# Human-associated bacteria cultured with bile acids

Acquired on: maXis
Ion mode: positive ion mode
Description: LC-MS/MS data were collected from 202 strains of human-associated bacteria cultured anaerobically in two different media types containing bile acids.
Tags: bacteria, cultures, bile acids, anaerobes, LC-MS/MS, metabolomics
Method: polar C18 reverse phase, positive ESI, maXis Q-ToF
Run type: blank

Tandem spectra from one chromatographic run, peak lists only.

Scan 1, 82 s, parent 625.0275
331.9514 (2.4) 393.9686 (3.0) 415.9721 (2.0) 455.9887 (2.8) 475.9929 (2.1)
477.9907 (5.3) 540.0062 (12.2) 558.0213 (4.9) 622.0293 (100.0) 623.0309 (16.4)

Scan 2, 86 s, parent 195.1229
84.9598 (9.1) 95.0504 (7.6) 107.0487 (60.4) 113.9593 (8.9) 118.9267 (7.6)
121.0992 (7.8) 124.1119 (7.8) 135.0443 (100.0) 136.0448 (7.6) 136.9319 (12.6)
141.9724 (10.0) 147.0386 (7.9) 170.9210 (8.9) 174.9438 (8.3)

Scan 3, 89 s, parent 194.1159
107.0494 (100.0) 108.0511 (17.7) 118.9207 (23.1) 129.9227 (9.5) 135.0438 (58.5)
136.9266 (10.4) 138.9293 (10.4) 140.9482 (9.3) 150.9668 (9.1) 154.9413 (14.3)
170.9134 (28.7) 172.9504 (15.1) 183.9126 (23.8) 194.1133 (10.8)

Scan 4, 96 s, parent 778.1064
157.0840 (100.0) 158.0898 (11.1) 334.9676 (7.9) 344.9036 (9.6) 494.7791 (11.3)
540.7188 (9.6) 585.0872 (10.8) 615.6691 (10.1) 622.0267 (14.5) 622.7544 (9.6)
656.9306 (9.9) 695.9837 (14.0) 697.9794 (8.1) 770.6824 (10.8)

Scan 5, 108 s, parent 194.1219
100.0267 (9.0) 107.0479 (41.3) 120.0811 (7.1) 130.8863 (6.2) 131.9452 (6.3)
132.9014 (10.8) 135.0438 (100.0) 168.9107 (5.8) 170.9164 (22.4) 172.9511 (5.5)
183.9169 (5.8) 188.9232 (6.9) 190.9689 (7.9) 194.1187 (19.8)

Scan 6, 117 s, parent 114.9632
77.9435 (10.5) 90.9465 (100.0) 100.9446 (19.0)

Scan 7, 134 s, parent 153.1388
84.9356 (7.6) 85.9468 (6.2) 91.9509 (7.8) 96.0821 (7.6) 100.9961 (5.6)
105.0339 (6.7) 106.0634 (4.7) 116.9345 (11.3) 117.0545 (7.8) 118.9225 (7.8)
122.9967 (6.6) 125.1067 (6.7) 134.9450 (7.4) 153.1369 (100.0)

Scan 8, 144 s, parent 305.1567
81.0695 (11.4) 84.9602 (17.2) 91.0576 (10.0) 95.0831 (10.9) 112.9918 (11.4)
166.9099 (13.2) 209.9335 (13.6) 220.9100 (10.5) 238.8723 (14.7) 239.0539 (10.3)
259.0157 (12.5) 263.9029 (14.1) 267.1371 (13.4) 305.1566 (100.0)

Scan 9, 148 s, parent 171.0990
76.9252 (11.8) 84.9569 (21.0) 88.9064 (22.0) 88.9551 (11.1) 89.0692 (10.9)
90.9043 (100.0) 104.0081 (24.9) 115.9998 (9.9) 116.9702 (10.4) 131.9284 (34.3)
149.9365 (12.6) 152.9469 (12.3) 154.0236 (14.5) 159.9795 (10.9)

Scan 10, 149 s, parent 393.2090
87.0432 (7.3) 107.0310 (7.3) 127.1169 (10.4) 144.9560 (7.5) 149.0241 (8.1)
154.9386 (7.8) 157.1039 (8.9) 202.9389 (7.8) 212.0687 (8.9) 279.0519 (8.6)
282.1801 (8.0) 311.1714 (8.3) 378.9337 (7.6) 393.2097 (100.0)

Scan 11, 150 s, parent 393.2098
128.9527 (10.8) 142.9934 (9.9) 189.0053 (10.1) 201.0438 (9.4) 211.1484 (9.4)
233.0740 (10.3) 235.1315 (10.6) 245.0281 (9.2) 260.9425 (9.4) 313.0466 (9.4)
330.0566 (11.2) 341.0533 (16.1) 347.8735 (12.2) 393.2074 (100.0)

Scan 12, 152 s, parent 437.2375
84.0478 (9.5) 118.0006 (10.7) 127.0896 (8.2) 176.9899 (8.7) 206.9852 (8.2)
255.0555 (9.5) 272.8498 (8.3) 304.8691 (11.1) 349.8579 (10.7) 357.7970 (13.2)
365.3230 (12.4) 373.6621 (11.1) 431.2720 (9.1) 437.2346 (100.0)

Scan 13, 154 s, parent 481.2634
114.0569 (7.2) 148.8997 (9.7) 204.8903 (7.7) 231.9600 (7.6) 258.8990 (9.0)
272.7875 (9.0) 290.9638 (7.9) 334.7896 (8.8) 357.0369 (9.3) 357.8085 (11.2)
375.0664 (9.1) 446.1508 (11.1) 461.1080 (10.4) 481.2626 (100.0)

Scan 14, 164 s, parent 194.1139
82.9343 (7.4) 84.9377 (14.2) 84.9597 (17.4) 107.0494 (35.0) 128.0153 (8.6)
129.0740 (7.7) 135.0439 (100.0) 136.0497 (10.6) 136.0991 (6.5) 136.9326 (6.5)
149.9360 (7.7) 151.1127 (6.0) 178.1346 (9.6) 180.9195 (7.4)

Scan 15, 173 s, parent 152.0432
80.9441 (76.1) 90.9040 (100.0) 94.9025 (64.2) 98.0823 (46.3) 105.0354 (68.7)
111.0537 (58.2) 121.0805 (80.6) 123.1019 (62.7) 134.9364 (77.6) 137.9383 (38.8)

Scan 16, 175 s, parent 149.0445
75.0275 (28.0) 76.0229 (22.2) 90.9028 (14.3) 92.0637 (16.3) 104.9840 (22.2)
105.9608 (12.7) 115.0035 (100.0) 116.0005 (21.5) 120.0804 (18.6) 120.9705 (14.3)
123.0997 (14.7) 133.0108 (79.5) 134.0108 (24.8) 139.8915 (20.2)

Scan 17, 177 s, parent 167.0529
76.9269 (5.2) 84.9596 (100.0) 86.9522 (7.2) 90.9026 (8.3) 102.0166 (10.1)
102.9691 (9.1) 108.9179 (7.2) 120.0841 (10.1) 121.0850 (12.4) 123.0953 (6.8)
136.0481 (13.7) 142.0208 (11.0)

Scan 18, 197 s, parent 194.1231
77.0386 (6.4) 98.9500 (7.4) 99.9572 (6.8) 107.0491 (30.8) 122.0981 (7.1)
127.9129 (7.2) 132.9739 (9.7) 133.0618 (8.8) 135.0057 (8.1) 135.0444 (100.0)
136.0475 (19.8) 140.9523 (6.5) 154.9419 (8.1) 187.0043 (7.4)

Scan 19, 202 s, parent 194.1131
76.9239 (7.4) 78.9996 (10.1) 84.9593 (7.1) 86.9912 (7.1) 90.9031 (8.4)
102.9755 (7.7) 107.0489 (60.4) 108.0510 (16.3) 126.9745 (8.8) 135.0422 (100.0)
136.0458 (22.6) 136.9346 (15.2) 140.9563 (7.9) 150.9379 (10.3)

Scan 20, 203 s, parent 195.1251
85.9486 (10.5) 96.9372 (7.4) 98.9842 (7.4) 107.0489 (74.6) 115.9591 (7.3)
116.9694 (11.5) 128.9823 (8.6) 129.9482 (8.2) 135.0445 (100.0) 152.9020 (7.6)
153.0324 (15.1) 153.9614 (11.3) 156.9651 (9.5) 166.0745 (10.9)

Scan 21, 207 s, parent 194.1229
77.0372 (6.3) 82.0673 (10.2) 95.0480 (6.3) 107.0484 (69.6) 108.0576 (6.5)
119.9519 (6.1) 135.0445 (100.0) 136.0447 (6.3) 144.9036 (6.8) 152.9859 (8.8)
153.0659 (6.3) 154.9443 (7.1) 168.0353 (6.5) 182.9097 (6.1)

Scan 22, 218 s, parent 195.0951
81.9341 (5.5) 98.0612 (4.8) 107.0490 (33.9) 108.0527 (7.6) 135.0445 (100.0)
136.0482 (4.9) 140.0502 (6.5) 141.1412 (4.6) 149.0981 (4.8) 154.1229 (4.3)
154.9397 (4.2) 159.9480 (4.2) 174.9739 (5.9) 192.9726 (4.7)

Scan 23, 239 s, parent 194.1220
84.9581 (7.9) 92.9009 (12.8) 107.0480 (64.0) 135.0436 (100.0) 136.0477 (7.5)
146.9807 (9.9) 152.9294 (8.1) 154.9676 (9.9) 165.9280 (9.0) 184.9314 (7.0)
184.9513 (7.9) 188.9219 (13.6) 189.9321 (7.7) 194.1214 (23.5)

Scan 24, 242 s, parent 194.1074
79.0532 (9.4) 91.0526 (8.3) 105.0326 (5.5) 106.0768 (5.6) 107.0496 (60.1)
118.0273 (6.9) 126.9242 (5.6) 132.9040 (5.6) 133.9245 (6.2) 135.0440 (100.0)
136.0488 (6.2) 138.0191 (5.8) 168.9250 (9.7) 189.0010 (7.0)

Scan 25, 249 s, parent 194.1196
82.9335 (6.6) 107.0497 (100.0) 108.0454 (6.7) 129.0000 (6.0) 135.0436 (77.6)
136.0485 (10.1) 140.9478 (5.7) 146.9996 (7.4) 156.0347 (8.8) 161.9834 (7.0)
168.9232 (6.3) 170.9130 (5.9) 188.9207 (11.4) 194.1163 (18.7)

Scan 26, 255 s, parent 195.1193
81.0723 (7.6) 82.9333 (8.7) 107.0471 (26.2) 118.9189 (9.6) 120.0780 (8.4)
131.9253 (10.5) 135.0447 (100.0) 136.0502 (14.6) 136.9321 (7.6) 138.9442 (7.8)
164.9065 (8.0) 168.8622 (5.1) 188.9243 (8.0) 195.1164 (6.9)

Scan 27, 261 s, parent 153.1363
90.9016 (6.1) 96.0809 (8.1) 111.0549 (7.5) 118.9195 (6.5) 125.1066 (10.0)
131.9195 (5.5) 138.1142 (7.3) 142.0227 (12.0) 153.1380 (100.0)

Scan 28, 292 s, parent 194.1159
75.0592 (7.8) 84.9605 (7.1) 107.0488 (86.8) 113.9414 (6.5) 131.0745 (7.5)
134.8953 (7.2) 134.9436 (6.6) 135.0443 (100.0) 136.0444 (19.0) 141.9371 (6.6)
185.9316 (6.8) 188.0085 (8.8) 188.9295 (6.6) 194.1152 (14.7)

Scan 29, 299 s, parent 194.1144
93.9896 (4.8) 107.0492 (13.5) 108.0521 (5.2) 116.9938 (5.3) 135.0441 (100.0)
136.0442 (6.4) 147.0410 (4.0) 150.9377 (9.7) 151.9293 (8.0) 153.0704 (5.5)
154.9142 (4.6) 163.0097 (6.3) 183.9136 (8.4) 187.1124 (4.5)

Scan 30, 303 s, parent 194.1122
84.9633 (9.0) 86.9978 (9.6) 97.9677 (7.2) 107.0491 (75.4) 109.0644 (7.6)
135.0430 (100.0) 136.0468 (8.2) 150.9137 (6.8) 151.0880 (7.2) 153.8708 (9.8)
154.9399 (7.7) 168.9194 (6.9) 170.9153 (14.0) 189.0475 (6.9)

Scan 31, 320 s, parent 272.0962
84.9574 (7.1) 97.9919 (7.5) 126.9234 (6.0) 153.0191 (6.2) 165.0179 (6.2)
184.2017 (10.1) 186.2199 (26.6) 210.9230 (6.6) 213.0530 (10.5) 220.8831 (6.5)
228.9296 (8.1) 251.1162 (6.5) 254.8959 (6.8) 270.3148 (100.0)

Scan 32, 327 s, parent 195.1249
91.0553 (7.9) 102.9692 (8.5) 107.0502 (37.8) 109.0999 (5.8) 113.9612 (6.2)
127.1320 (5.5) 131.9505 (10.6) 133.9250 (6.0) 135.0444 (100.0) 143.9470 (6.8)
149.9409 (5.8) 156.9623 (6.2) 169.9103 (6.1) 172.9152 (7.4)

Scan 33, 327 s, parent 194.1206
84.9619 (13.9) 90.9010 (15.3) 99.9924 (7.2) 107.0474 (56.0) 116.0050 (7.7)
131.9212 (8.0) 135.0452 (100.0) 135.0810 (7.5) 142.0187 (8.9) 147.1650 (11.6)
148.0739 (7.0) 165.9162 (7.2) 192.1723 (16.0) 194.1223 (9.5)

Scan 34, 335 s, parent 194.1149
77.0370 (6.5) 107.0495 (58.3) 118.0450 (6.5) 128.9214 (6.0) 132.9791 (6.9)
133.0198 (6.9) 135.0436 (100.0) 136.0490 (17.7) 147.9614 (6.3) 154.0753 (7.6)
167.0390 (6.1) 168.9216 (11.1) 179.0721 (5.9) 194.1154 (15.8)

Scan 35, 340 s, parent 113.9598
90.9499 (100.0) 98.5053 (8.9) 105.9445 (7.9)

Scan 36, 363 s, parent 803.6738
86.0963 (6.3) 160.9030 (8.3) 184.0736 (100.0) 346.1498 (6.3) 419.1796 (9.3)
483.6938 (7.4) 497.9897 (8.6) 559.6863 (6.5) 591.9766 (10.2) 608.6880 (7.7)
615.8035 (8.0) 694.8781 (6.5) 714.8584 (7.1) 723.9512 (8.8)

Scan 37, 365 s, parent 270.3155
91.9605 (6.2) 98.9749 (8.4) 133.9615 (4.9) 137.9816 (6.6) 154.9471 (5.2)
179.0305 (4.8) 180.9110 (5.6) 181.0202 (4.8) 186.2228 (23.9) 187.0946 (7.3)
196.9284 (5.3) 205.8506 (4.5) 221.9043 (6.5) 270.3127 (100.0)

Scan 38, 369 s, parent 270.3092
94.0101 (40.6) 97.9922 (43.8) 102.1270 (45.8) 109.0701 (68.7) 109.1049 (42.7)
131.9773 (42.7) 131.9992 (40.6) 137.1305 (49.0) 167.0871 (58.3) 169.8641 (43.8)
186.2195 (100.0) 230.9925 (40.6) 241.0837 (46.9) 245.0954 (55.2)

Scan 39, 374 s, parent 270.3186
82.9449 (12.3) 102.0905 (12.6) 102.1268 (17.1) 111.0805 (15.7) 138.0994 (17.7)
161.0852 (14.3) 167.9559 (13.7) 170.9948 (14.7) 186.2202 (100.0) 190.9331 (16.4)
225.0513 (17.1) 228.1684 (14.0) 244.9665 (14.3) 259.0930 (16.7)

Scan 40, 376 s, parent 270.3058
77.0359 (17.2) 86.0592 (14.7) 99.9869 (15.0) 106.0842 (16.8) 113.0587 (16.1)
129.0688 (18.3) 136.0300 (21.6) 171.0844 (14.7) 183.8563 (19.8) 186.2214 (100.0)
191.8756 (20.1) 211.0627 (16.1) 227.1010 (14.7) 257.8465 (24.2)

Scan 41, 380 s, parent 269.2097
79.0534 (14.8) 82.9888 (21.3) 95.0843 (14.3) 102.1257 (48.4) 175.9030 (14.8)
184.2111 (20.1) 186.2202 (100.0) 187.2236 (43.4) 205.8387 (15.2) 211.0309 (14.3)
213.1327 (34.8) 213.1643 (14.8) 237.1086 (15.2) 244.0752 (14.3)

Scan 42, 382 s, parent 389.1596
91.0547 (29.5) 211.0242 (36.7) 212.0265 (8.7) 229.0339 (55.3) 230.0416 (7.7)
247.0438 (100.0) 248.0488 (27.2) 249.0412 (11.1) 269.0508 (9.0) 287.0572 (60.6)
305.0658 (32.4) 306.0673 (9.8) 323.0768 (42.3) 324.0797 (9.8)

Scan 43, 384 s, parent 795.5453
117.9617 (14.8) 156.9880 (9.1) 157.0896 (14.2) 184.0731 (38.3) 185.0820 (16.9)
186.0801 (8.9) 197.0319 (10.7) 267.0521 (12.4) 267.1161 (8.5) 353.0266 (11.3)
527.0535 (10.1) 589.0132 (9.7) 750.3717 (9.1) 795.5499 (100.0)

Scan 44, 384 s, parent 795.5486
80.9478 (6.7) 121.9579 (5.0) 184.0685 (4.1) 200.9263 (4.3) 212.9539 (4.8)
245.9430 (4.7) 332.8615 (4.2) 350.9991 (4.8) 375.0356 (4.4) 489.1823 (4.3)
591.0502 (4.3) 661.3996 (4.2) 739.2302 (5.0) 795.5435 (100.0)

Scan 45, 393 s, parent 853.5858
104.0240 (4.9) 117.9606 (10.8) 184.0741 (9.2) 244.8428 (4.9) 264.2674 (5.5)
282.2704 (5.9) 286.9905 (8.8) 668.6138 (12.2) 714.9782 (5.8) 719.0084 (7.5)
770.9210 (5.2) 792.5807 (12.7) 793.5917 (13.0) 853.5859 (100.0)

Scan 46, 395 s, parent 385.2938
102.1296 (2.6) 110.0948 (3.1) 149.0475 (3.8) 151.9364 (2.8) 207.0287 (4.6)
223.0612 (8.3) 225.0456 (19.9) 247.0296 (3.8) 248.0342 (2.5) 281.0502 (3.4)
283.0342 (4.1) 299.0602 (10.1) 383.2800 (5.2) 385.2928 (100.0)

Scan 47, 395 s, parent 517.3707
128.9527 (11.9) 173.0069 (4.3) 179.0761 (8.9) 183.9107 (4.4) 184.8853 (4.2)
197.0591 (6.4) 221.1089 (6.2) 277.0193 (6.9) 349.1836 (5.1) 381.1909 (4.7)
459.2919 (7.7) 511.7542 (7.3) 515.3736 (6.4) 517.3734 (100.0)

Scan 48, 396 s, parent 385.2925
107.0832 (3.3) 149.1304 (2.4) 155.0770 (2.6) 166.0623 (2.4) 184.8915 (3.4)
207.0271 (2.4) 223.0648 (7.2) 225.0411 (15.3) 233.8977 (2.9) 236.2395 (3.2)
281.0518 (3.9) 281.1387 (2.7) 299.0580 (6.9) 385.2939 (100.0)

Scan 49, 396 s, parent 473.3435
82.9448 (5.0) 115.9625 (7.4) 168.9939 (5.3) 172.9406 (5.2) 222.9734 (7.8)
246.0669 (5.9) 267.1220 (5.3) 279.1684 (5.8) 322.2743 (6.4) 329.8970 (5.2)
417.0081 (8.3) 434.7531 (5.4) 471.4123 (5.2) 473.3409 (100.0)

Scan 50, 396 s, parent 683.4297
183.0191 (6.1) 185.0775 (14.6) 267.1592 (6.3) 285.8096 (6.7) 331.1695 (6.1)
343.2318 (7.1) 347.7906 (7.9) 355.2520 (6.0) 387.2971 (7.7) 409.9025 (6.7)
529.1399 (6.5) 578.2108 (7.1) 649.3678 (6.1) 683.4355 (100.0)

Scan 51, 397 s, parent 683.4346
80.9493 (5.4) 109.1022 (6.0) 137.0583 (7.3) 166.9095 (5.6) 202.9771 (5.4)
267.0039 (5.3) 301.1401 (5.2) 317.0172 (6.2) 352.7562 (7.9) 451.8262 (5.2)
494.0965 (5.2) 513.7098 (5.2) 611.6167 (6.5) 683.4280 (100.0)

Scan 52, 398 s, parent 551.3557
78.9873 (5.5) 138.1376 (4.5) 147.1237 (4.7) 156.0795 (3.6) 180.8947 (4.7)
196.0663 (3.7) 215.0871 (3.5) 265.8593 (3.5) 288.9585 (3.6) 413.9705 (4.2)
422.7429 (4.2) 487.3113 (4.3) 549.1116 (6.2) 551.3542 (100.0)

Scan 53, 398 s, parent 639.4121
121.0407 (10.2) 153.0904 (9.5) 161.1317 (8.4) 184.8904 (11.1) 185.8884 (9.8)
211.9582 (10.0) 254.8740 (7.5) 284.8057 (7.6) 377.2389 (10.9) 421.2240 (8.0)
619.1113 (7.6) 636.2028 (9.5) 637.1166 (14.9) 639.4086 (100.0)

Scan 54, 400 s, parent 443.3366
117.9615 (8.4) 157.9770 (7.1) 186.9321 (8.1) 187.0196 (7.6) 197.0398 (7.1)
197.0638 (8.7) 264.8456 (8.4) 284.8118 (7.0) 293.1393 (7.3) 377.9969 (7.7)
395.2125 (7.0) 399.2925 (7.7) 441.3193 (14.2) 443.3365 (100.0)

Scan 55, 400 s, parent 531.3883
166.0502 (7.9) 184.0783 (6.8) 216.9230 (7.8) 221.0879 (6.8) 283.2775 (9.8)
284.2646 (5.9) 305.2441 (5.4) 321.2452 (6.0) 333.0317 (6.2) 350.1718 (5.9)
379.7917 (6.8) 413.3573 (7.0) 529.3651 (7.3) 531.3846 (100.0)

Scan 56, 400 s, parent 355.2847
77.0055 (13.6) 78.9869 (8.0) 80.9500 (8.2) 96.9966 (11.8) 101.0403 (8.3)
119.0511 (10.9) 131.0520 (13.4) 133.0706 (14.9) 151.0777 (10.0) 171.1135 (8.5)
173.0934 (8.8) 184.0724 (20.6) 315.2681 (10.8) 355.2842 (100.0)

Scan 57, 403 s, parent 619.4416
287.9448 (7.0) 289.9408 (10.2) 331.9548 (8.0) 393.9660 (13.6) 413.9766 (12.0)
415.9774 (10.9) 455.9883 (18.3) 475.9956 (14.5) 477.9899 (43.9) 540.0057 (100.0)
541.0051 (10.4) 558.0163 (31.2) 559.0223 (7.8) 619.4379 (56.4)

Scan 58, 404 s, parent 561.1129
164.0824 (8.0) 191.8946 (9.5) 287.1055 (12.4) 291.2372 (9.9) 311.2708 (9.9)
341.2089 (8.4) 357.0537 (8.2) 379.7936 (11.0) 460.3492 (8.0) 557.9874 (16.5)
559.1314 (26.8) 559.3756 (20.7) 559.5233 (8.0) 561.1090 (100.0)

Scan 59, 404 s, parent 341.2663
81.0689 (17.3) 94.0710 (8.7) 95.0855 (13.8) 96.0902 (6.7) 97.1104 (9.7)
110.1027 (6.7) 111.1113 (9.9) 116.1047 (7.9) 119.0838 (10.2) 122.1026 (26.1)
251.1177 (9.7) 251.1585 (7.9) 322.3200 (7.4) 341.2671 (100.0)

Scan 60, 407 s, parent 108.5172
78.9986 (73.9) 85.9487 (29.0) 92.0745 (100.0) 97.9532 (50.7) 101.9513 (44.9)
106.0132 (71.0)

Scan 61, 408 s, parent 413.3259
83.0851 (8.8) 83.9573 (7.0) 109.1003 (9.0) 119.0902 (13.0) 129.9624 (8.6)
133.1002 (9.5) 165.0134 (9.5) 173.1325 (8.4) 184.0736 (7.2) 225.0687 (7.0)
242.9242 (9.7) 289.0950 (7.0) 410.2649 (9.1) 413.3246 (100.0)

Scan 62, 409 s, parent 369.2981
123.0446 (8.6) 169.0351 (7.8) 218.1218 (7.3) 237.0231 (9.0) 249.0991 (8.6)
267.0007 (45.6) 268.9753 (10.9) 283.0540 (14.9) 284.0331 (15.7) 285.0091 (25.4)
299.0605 (17.0) 303.0183 (9.4) 355.0727 (11.7) 369.2973 (100.0)

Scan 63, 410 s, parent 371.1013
91.0570 (18.2) 149.0443 (18.4) 167.0541 (16.9) 266.9977 (30.1) 268.0025 (29.4)
268.9781 (41.9) 269.9717 (15.3) 281.0490 (13.7) 283.0547 (12.7) 285.0082 (100.0)
287.0060 (13.4) 299.0597 (30.8) 299.0925 (10.2) 369.2888 (38.5)

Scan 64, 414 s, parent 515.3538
147.0810 (9.5) 179.1082 (11.4) 184.8861 (15.5) 191.1047 (10.0) 224.9348 (10.0)
236.1630 (10.9) 256.2619 (40.0) 293.1746 (9.8) 311.2980 (10.0) 325.1588 (16.7)
431.3531 (9.8) 457.2251 (11.4) 512.4489 (15.7) 515.3560 (100.0)

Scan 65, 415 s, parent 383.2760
99.0438 (9.4) 107.0819 (10.6) 124.0473 (7.5) 133.1059 (11.2) 153.0542 (7.7)
165.1693 (10.4) 210.9381 (8.1) 212.0996 (8.3) 212.1980 (7.9) 254.9834 (8.5)
323.1429 (10.0) 357.1156 (8.5) 361.3078 (10.2) 383.2785 (100.0)

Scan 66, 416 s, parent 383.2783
83.0853 (7.7) 95.0868 (7.8) 99.9483 (8.2) 101.0724 (6.7) 109.1077 (9.4)
111.1151 (7.2) 118.9626 (8.8) 158.0646 (9.3) 167.0410 (9.1) 195.0472 (10.4)
258.7929 (9.8) 275.2020 (6.9) 343.1360 (7.4) 383.2757 (100.0)

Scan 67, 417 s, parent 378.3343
123.0413 (11.8) 126.0663 (9.1) 174.9913 (7.0) 189.1630 (7.2) 197.1192 (8.2)
199.0234 (6.7) 219.0951 (8.7) 231.0633 (7.7) 259.1176 (7.6) 331.9127 (10.3)
332.2882 (11.8) 375.2893 (12.0) 376.2996 (11.0) 378.3381 (100.0)

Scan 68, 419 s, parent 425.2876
142.9545 (11.6) 149.0546 (14.6) 163.1103 (11.6) 167.1064 (17.4) 169.0309 (21.4)
177.0457 (10.2) 184.8868 (22.6) 242.8548 (14.0) 245.0744 (12.3) 297.1844 (12.6)
315.1180 (16.3) 345.1698 (10.5) 410.1706 (10.5) 425.2840 (100.0)

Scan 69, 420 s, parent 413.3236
81.0691 (9.0) 83.0599 (7.1) 90.9776 (11.7) 120.0875 (6.7) 140.9729 (7.4)
159.0802 (6.9) 167.1056 (7.1) 201.1218 (8.0) 201.1500 (7.1) 221.9282 (6.7)
245.9200 (6.9) 277.9140 (6.6) 375.3200 (7.1) 413.3209 (100.0)

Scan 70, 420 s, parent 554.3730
87.0803 (9.5) 133.0887 (11.0) 235.1577 (7.6) 283.2711 (27.2) 302.8077 (8.1)
311.2943 (47.3) 353.2083 (7.8) 437.2049 (8.3) 467.3176 (9.0) 551.6287 (10.2)
552.4000 (7.8) 552.5714 (10.6) 552.6352 (12.9) 554.3748 (100.0)

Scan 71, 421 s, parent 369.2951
81.0714 (10.1) 82.9457 (10.8) 128.9492 (10.6) 137.0958 (10.8) 184.8886 (22.8)
185.8867 (10.6) 214.9892 (15.9) 235.2087 (14.8) 263.1280 (13.0) 285.0096 (22.8)
309.1622 (8.7) 316.0781 (9.3) 355.2195 (7.7) 369.2963 (100.0)

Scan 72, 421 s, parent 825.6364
86.0960 (13.5) 184.0718 (100.0) 185.0769 (3.0) 226.9524 (3.2) 602.5766 (3.2)
642.4873 (3.9) 642.5783 (49.6) 643.5806 (16.1) 644.5956 (8.5) 645.5839 (4.3)
766.5712 (55.1) 767.5741 (16.0) 768.5798 (7.6) 825.6411 (26.0)
